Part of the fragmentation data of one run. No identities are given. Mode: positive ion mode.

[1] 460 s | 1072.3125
184.0724[53] / 355.0701[54] / 371.1013[69] / 429.0891[34] / 445.1196[38] / 651.5329[450] / 776.5931[46] / 790.6313[841] / 792.5562[260] / 835.6677[213] / 848.5921[146] / 848.6585[999] / 1037.2721[26] / 1072.3005[352]

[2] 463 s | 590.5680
89.0651[32] / 133.0873[172] / 151.0929[21] / 177.1086[63] / 177.1202[25] / 195.1227[999] / 221.1392[25] / 247.2042[31] / 377.3181[72] / 447.2795[24] / 485.3423[25] / 573.4028[210]

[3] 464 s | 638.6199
59.0635[56] / 195.1231[99] / 313.2732[97] / 314.2778[149] / 315.2816[79] / 363.2860[56] / 364.2922[108] / 365.2979[100] / 509.1868[51] / 590.4330[180] / 590.5486[999] / 603.5287[280] / 621.3137[183] / 621.5393[165]

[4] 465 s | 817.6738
184.0732[999] / 185.0761[119] / 815.0475[49]

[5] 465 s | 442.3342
59.0524[89] / 149.0224[999] / 175.1344[164] / 191.0642[44] / 205.0823[178] / 205.0944[46] / 221.9680[48] / 261.1137[52] / 261.1278[181] / 313.1383[307] / 313.2408[57] / 313.2695[57] / 425.3253[116] / 442.3320[84]

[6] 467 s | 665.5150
264.2689[209] / 282.2808[70] / 285.2216[65] / 341.3064[292] / 359.2614[61] / 449.3387[89] / 478.3973[189] / 534.5238[169] / 552.5395[255] / 625.5362[60] / 641.5162[916] / 643.5228[60] / 660.5547[204] / 665.5061[999]

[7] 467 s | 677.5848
264.2695[148] / 282.2798[82] / 341.3083[170] / 478.3857[146] / 534.5269[148] / 552.5278[101] / 579.5287[123] / 641.5088[584] / 660.5450[85] / 660.5754[130] / 665.4487[121] / 665.5119[999] / 665.6021[91] / 677.5914[138]

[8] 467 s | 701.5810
534.5275[21] / 579.5366[999] / 641.5143[117] / 660.5532[29] / 665.5117[138] / 677.4664[21] / 694.5359[172]

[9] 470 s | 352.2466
57.0385[20] / 59.0514[61] / 59.0615[179] / 74.0980[999] / 87.0488[87] / 101.0669[27] / 113.0550[28] / 115.0749[71]

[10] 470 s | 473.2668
59.0646[305] / 269.2039[70] / 301.1454[49] / 352.2124[213] / 352.2384[550] / 352.3188[146] / 352.3565[999]

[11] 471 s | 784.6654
264.2679[214] / 309.2815[72] / 313.2744[99] / 385.2744[77] / 495.2658[222] / 551.3268[238] / 591.4957[999] / 604.5934[310] / 607.3924[267] / 662.5735[148] / 663.4532[816] / 663.5704[115] / 766.6519[771] / 784.6591[535]

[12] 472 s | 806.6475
184.0714[83] / 264.2683[128] / 309.2801[59] / 495.2614[86] / 551.3292[73] / 586.5912[52] / 591.4957[309] / 604.6031[221] / 607.3899[100] / 663.4509[331] / 766.6542[503] / 784.5839[367] / 784.6655[312] / 806.6428[999]

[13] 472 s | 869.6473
184.0729[37] / 301.1435[64] / 591.4981[136] / 630.6191[88] / 751.5220[49] / 766.6536[78] / 784.5954[40] / 784.6765[49] / 792.6747[173] / 806.5680[73] / 806.6379[490] / 810.5955[481] / 810.6962[70] / 832.6591[999]

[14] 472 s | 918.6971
184.0739[130] / 301.1439[136] / 591.4983[240] / 630.6218[80] / 766.6494[87] / 784.6768[85] / 792.6893[177] / 806.6483[550] / 810.5984[475] / 810.6873[79] / 832.5808[100] / 832.6578[999] / 869.6763[314] / 918.6970[534]

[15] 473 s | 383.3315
71.0648[43] / 81.0768[27] / 88.1185[19] / 121.1018[56] / 129.0750[35] / 135.1198[83] / 301.1397[952] / 383.3311[999]

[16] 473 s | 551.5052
57.0728[23] / 59.0635[35] / 95.0841[25] / 157.1001[40] / 301.1419[505] / 383.3303[999] / 551.5012[937]

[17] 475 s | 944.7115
184.0726[146] / 651.5344[199] / 655.5624[148] / 672.6277[84] / 691.5186[62] / 796.6182[148] / 799.5496[108] / 808.6132[54] / 833.7087[497] / 836.5465[117] / 836.6547[853] / 840.5771[143] / 855.6907[915] / 944.7112[999]

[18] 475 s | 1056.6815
184.0736[145] / 651.5295[90] / 655.5591[73] / 691.5236[51] / 796.6203[70] / 799.5425[64] / 833.7108[268] / 836.5439[116] / 836.6591[379] / 840.5723[46] / 855.6136[38] / 855.6942[409] / 944.7126[999] / 1056.6752[464]

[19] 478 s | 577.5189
252.2676[45] / 264.2691[340] / 265.2690[42] / 281.1671[27] / 282.2773[40] / 292.2994[79] / 310.3203[17] / 443.2820[19] / 447.4090[20] / 478.2996[26] / 478.3890[421] / 478.4527[20] / 558.5579[41] / 577.5212[999]

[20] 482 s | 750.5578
88.1134[109] / 341.3060[32] / 355.0673[23] / 359.0254[48] / 429.0864[76] / 579.5314[920] / 668.5321[125] / 684.1975[490] / 684.5159[86] / 694.5442[311] / 694.6804[23] / 703.5938[999] / 750.5594[897]

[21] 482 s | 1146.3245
341.3108[20] / 355.0720[30] / 429.0900[53] / 579.5363[531] / 668.5344[191] / 684.2001[228] / 684.5068[51] / 694.5428[200] / 703.5939[635] / 750.5549[999]

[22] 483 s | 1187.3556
355.0721[44] / 371.1002[44] / 429.0898[63] / 579.5372[519] / 667.5291[41] / 668.5318[228] / 684.2051[270] / 684.5168[45] / 694.5422[200] / 703.5981[604] / 750.5619[999] / 1146.3252[336] / 1146.7426[39] / 1187.3578[305]

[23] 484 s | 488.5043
89.0614[21] / 107.0714[67] / 121.0287[22] / 149.0229[509] / 150.0262[740] / 151.0276[999] / 205.0886[35] / 206.0867[34] / 207.0896[155] / 261.1236[80] / 281.1642[140] / 471.4865[29] / 488.5062[50]

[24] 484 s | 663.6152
262.2536[326] / 269.2254[96] / 270.2302[88] / 287.2372[181] / 288.2406[169] / 341.3056[749] / 342.3089[736] / 361.2746[127] / 362.2762[163] / 602.5854[193] / 610.5933[96] / 628.6017[999] / 645.5419[228] / 646.5502[892]

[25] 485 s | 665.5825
287.2376[97] / 288.2396[91] / 341.3045[629] / 342.3084[646] / 361.2745[88] / 362.2787[137] / 495.2668[126] / 551.3290[106] / 628.5367[552] / 628.5997[335] / 646.5466[539] / 663.4563[211] / 663.5733[999] / 665.5794[184]

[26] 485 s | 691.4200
301.1410[157] / 413.2655[432] / 663.5718[37] / 668.5339[999] / 668.5905[539] / 683.5004[307] / 691.4205[115]

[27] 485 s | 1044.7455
184.0721[104] / 301.1416[165] / 413.2660[452] / 668.5339[651] / 668.5988[247] / 683.4980[193] / 683.6057[16] / 691.4230[105] / 691.5264[77] / 1044.7488[999]

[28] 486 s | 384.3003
57.0375[95] / 59.0524[781] / 88.1138[119] / 117.0889[289] / 175.1283[143] / 175.1417[297] / 233.1706[171] / 302.1473[342] / 367.2437[54] / 367.2644[999]

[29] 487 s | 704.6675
59.0632[110] / 262.2504[35] / 313.2758[26] / 540.5339[171] / 580.5349[44] / 602.5879[82] / 628.6066[108] / 642.5788[711] / 643.5506[999] / 678.4697[40] / 678.5022[41] / 678.5862[35] / 678.6496[293] / 704.6667[506]

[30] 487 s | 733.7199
184.0718[58] / 313.2747[89] / 540.5438[124] / 602.5781[54] / 628.6042[155] / 642.5853[847] / 643.5300[691] / 643.5841[441] / 678.4861[106] / 678.6469[327] / 704.5518[180] / 704.6016[147] / 704.6628[999] / 733.7252[135]

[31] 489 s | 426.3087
59.0548[54] / 59.0666[57] / 101.0624[328] / 102.1275[112] / 131.0708[56] / 159.0630[109] / 175.1281[155] / 217.1400[91] / 279.7526[82] / 372.8763[71] / 372.8995[119] / 409.2016[50] / 409.2779[979] / 426.3063[999]

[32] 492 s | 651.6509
59.0629[188] / 149.0254[235] / 309.3223[238] / 310.3124[358] / 327.3334[110] / 419.2202[102] / 478.3864[999] / 492.3345[105] / 492.4120[225] / 575.5734[108] / 593.3409[115] / 593.4326[173] / 593.5994[883] / 651.6432[195]

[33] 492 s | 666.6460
309.3252[147] / 310.3080[226] / 327.3370[183] / 343.3100[151] / 364.2939[141] / 478.3855[999] / 492.3953[209] / 593.5956[851] / 631.5540[253] / 649.5599[213] / 651.5366[489] / 651.6406[281] / 651.6703[330] / 666.6470[815]

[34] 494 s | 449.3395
59.0633[839] / 149.0234[417] / 167.0329[53] / 279.1585[78] / 301.1385[126] / 391.2861[251] / 413.2637[999] / 449.3424[240]

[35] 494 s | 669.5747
59.0637[60] / 149.0244[129] / 167.0383[36] / 279.1609[140] / 301.1444[160] / 391.2870[208] / 391.3098[23] / 413.2642[999] / 449.3388[346] / 453.8664[21] / 633.4603[25] / 633.4949[64] / 633.5143[168] / 633.6053[55]

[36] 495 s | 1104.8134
184.0735[54] / 885.6786[42] / 1009.6710[54] / 1046.7574[999] / 1068.7435[116] / 1104.8114[473]

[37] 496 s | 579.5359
149.0236[312] / 181.9791[21] / 253.2559[21] / 301.1421[999] / 579.5349[694]

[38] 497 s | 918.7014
149.0228[14] / 184.0723[195] / 301.1412[460] / 579.2929[43] / 579.5319[477] / 579.6622[15] / 918.6931[999]

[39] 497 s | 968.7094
184.0735[96] / 301.1418[101] / 579.5370[168] / 785.6480[41] / 909.6351[46] / 918.6946[999] / 968.7120[725]

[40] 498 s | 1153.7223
885.6743[23] / 972.7438[936] / 1009.6632[42] / 1020.7417[649] / 1068.7362[376] / 1071.7515[58] / 1078.7906[175] / 1109.7385[61] / 1153.7247[999]

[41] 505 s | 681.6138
59.0632[117] / 496.2729[24] / 552.3319[35] / 579.5377[112] / 605.6069[26] / 608.3953[50] / 645.5593[999] / 664.4557[230] / 677.5466[579] / 677.6681[28]

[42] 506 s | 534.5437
121.0988[26] / 135.1144[35] / 252.2672[66] / 264.2690[649] / 282.2777[99] / 294.2795[258] / 504.5209[22] / 516.5132[999]

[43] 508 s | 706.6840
59.0627[190] / 264.2692[132] / 495.2675[201] / 551.3294[238] / 607.3912[234] / 612.6095[82] / 630.6179[870] / 644.5972[217] / 648.6307[225] / 663.4566[776] / 680.4865[159] / 680.5928[106] / 680.6658[498] / 706.6817[999]

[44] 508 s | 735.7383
88.1127[57] / 184.0731[295] / 264.2703[55] / 495.2675[91] / 551.3336[114] / 607.3920[180] / 630.6195[474] / 644.6006[133] / 648.6283[93] / 663.4567[425] / 680.6711[262] / 706.5249[58] / 706.6844[999] / 735.7346[250]

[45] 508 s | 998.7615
184.0730[142] / 495.2701[12] / 551.3345[9] / 607.3947[15] / 630.6204[57] / 644.5999[11] / 648.6307[15] / 663.4548[57] / 680.6685[30] / 706.6801[134] / 735.5673[260] / 735.6503[10] / 735.7336[65] / 998.7560[999]

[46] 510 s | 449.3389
59.0630[999] / 279.0941[45] / 366.2643[331] / 449.3401[402]

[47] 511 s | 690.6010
279.0923[66] / 287.2405[66] / 361.2783[57] / 363.1742[86] / 366.2671[449] / 369.3380[361] / 419.2323[84] / 449.3409[999] / 475.2991[90] / 492.3141[51] / 492.4098[461] / 492.5141[68] / 673.5704[146] / 690.6036[567]

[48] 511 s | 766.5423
269.2276[126] / 287.2390[133] / 361.2751[137] / 366.2670[363] / 369.3386[596] / 449.3392[915] / 492.4035[334] / 581.5446[97] / 625.5093[108] / 651.5301[481] / 673.5805[181] / 690.5245[118] / 690.6096[999] / 766.5388[799]

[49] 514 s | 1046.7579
184.0740[68] / 299.0629[14] / 301.1419[15] / 355.0732[5] / 359.0298[8] / 413.2701[9] / 429.0899[9] / 503.1111[11] / 579.5356[132] / 694.5379[22] / 758.2234[105] / 758.5757[7] / 1043.4221[6] / 1046.7606[999]

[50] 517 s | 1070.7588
865.7042[9] / 887.6898[115] / 1011.6826[189] / 1048.7744[18] / 1067.3353[17] / 1070.7545[999]

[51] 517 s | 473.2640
59.0630[523] / 88.1150[15] / 119.0878[23] / 413.2567[241] / 473.2697[999]

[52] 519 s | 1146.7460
184.0734[23] / 1048.7764[999] / 1106.8282[230] / 1146.7434[521]

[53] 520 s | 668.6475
383.3151[41] / 411.3488[31] / 439.3779[90] / 467.4046[21] / 495.4341[37] / 618.6074[22] / 645.4420[999] / 656.5870[129]

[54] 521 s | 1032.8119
184.0726[24] / 813.6752[55] / 937.6641[72] / 974.7582[999] / 996.7412[786] / 1032.8071[144]

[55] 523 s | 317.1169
59.0678[800] / 88.1111[926] / 98.9684[164] / 128.9515[560] / 274.9787[999] / 292.9778[844] / 292.9898[563] / 299.0071[284]

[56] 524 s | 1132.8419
184.0727[39] / 1000.7737[494] / 1053.6765[47] / 1074.7893[999] / 1112.7480[380] / 1132.8462[375]

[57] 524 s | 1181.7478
1000.7720[140] / 1074.7920[999] / 1096.7629[152] / 1112.7495[123] / 1132.8414[343] / 1181.7517[552]

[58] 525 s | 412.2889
59.0524[76] / 59.0621[89] / 149.0225[999] / 149.0452[76] / 175.1285[91] / 195.1257[105] / 205.0894[86] / 251.0441[108] / 279.0856[71] / 279.1004[83] / 380.2788[925] / 380.3415[86] / 395.2635[178] / 412.2894[486]

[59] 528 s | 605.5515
149.0236[34] / 301.1409[999] / 341.3078[39] / 579.2915[112] / 579.5351[151] / 605.5428[331]

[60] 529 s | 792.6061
88.1130[38] / 310.3139[21] / 341.3058[84] / 607.5660[999] / 642.6047[74] / 651.5339[338] / 750.5551[975] / 750.7460[34] / 792.5959[728]

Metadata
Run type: pooled QC
Dataset: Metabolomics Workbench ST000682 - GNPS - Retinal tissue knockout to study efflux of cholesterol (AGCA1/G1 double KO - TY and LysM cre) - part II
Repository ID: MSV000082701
